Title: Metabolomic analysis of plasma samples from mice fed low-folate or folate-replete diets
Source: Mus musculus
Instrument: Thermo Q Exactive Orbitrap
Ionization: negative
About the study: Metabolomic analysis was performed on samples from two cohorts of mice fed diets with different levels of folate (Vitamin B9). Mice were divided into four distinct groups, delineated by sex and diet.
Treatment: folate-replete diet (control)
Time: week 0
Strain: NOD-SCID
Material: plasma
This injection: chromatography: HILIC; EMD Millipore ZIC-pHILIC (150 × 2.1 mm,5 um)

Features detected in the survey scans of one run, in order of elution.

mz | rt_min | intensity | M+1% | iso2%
357.084 | 12.68 | 2.7e5 | - | -
171.075 | 12.68 | 4.4e4 | - | -
338.888 | 12.68 | 3.1e4 | - | -
305.049 | 12.70 | 1.2e5 | - | -
281.151 | 12.70 | 3.5e4 | - | -
265.149 | 12.70 | 3.1e4 | - | -
190.952 | 12.72 | 3.7e4 | - | -
174.947 | 12.74 | 1.4e5 | - | -
358.087 | 12.74 | 5.5e4 | - | -
252.925 | 12.74 | 5.1e4 | - | -
94.978 | 12.74 | 3.1e4 | - | -
336.899 | 12.76 | 1.7e5 | - | -
259.921 | 12.76 | 4.2e4 | - | -
208.935 | 12.78 | 9.2e4 | - | -
194.906 | 12.78 | 8.0e4 | - | -
885.557 | 12.78 | 6.6e4 | 53 | -
234.914 | 12.78 | 6.4e4 | - | -
96.985 | 12.78 | 4.1e4 | - | -
170.997 | 12.80 | 1.5e5 | - | -
335.903 | 12.80 | 4.9e4 | - | -
286.913 | 12.80 | 3.7e4 | - | -
396.867 | 12.80 | 3.7e4 | - | -
258.922 | 12.84 | 2.2e5 | - | -
139.007 | 12.84 | 1.5e5 | - | -
210.932 | 12.84 | 3.9e4 | - | -
154.063 | 12.86 | 4.5e4 | - | -
333.080 | 12.88 | 3.8e4 | - | -
233.925 | 12.90 | 9.1e4 | - | -
156.067 | 12.90 | 3.4e4 | - | -
310.903 | 12.92 | 1.1e5 | - | -
173.958 | 12.94 | 2.4e5 | 15 | -
159.114 | 12.94 | 2.1e5 | 7 | -
174.955 | 12.94 | 1.4e5 | - | -
194.940 | 12.94 | 1.1e5 | - | -
370.870 | 12.94 | 4.3e4 | - | -
292.892 | 12.96 | 1.8e5 | - | -
155.947 | 12.96 | 1.1e5 | - | -
337.899 | 12.96 | 4.0e4 | - | -
380.863 | 12.96 | 3.3e4 | - | -
257.925 | 12.98 | 5.9e4 | - | -
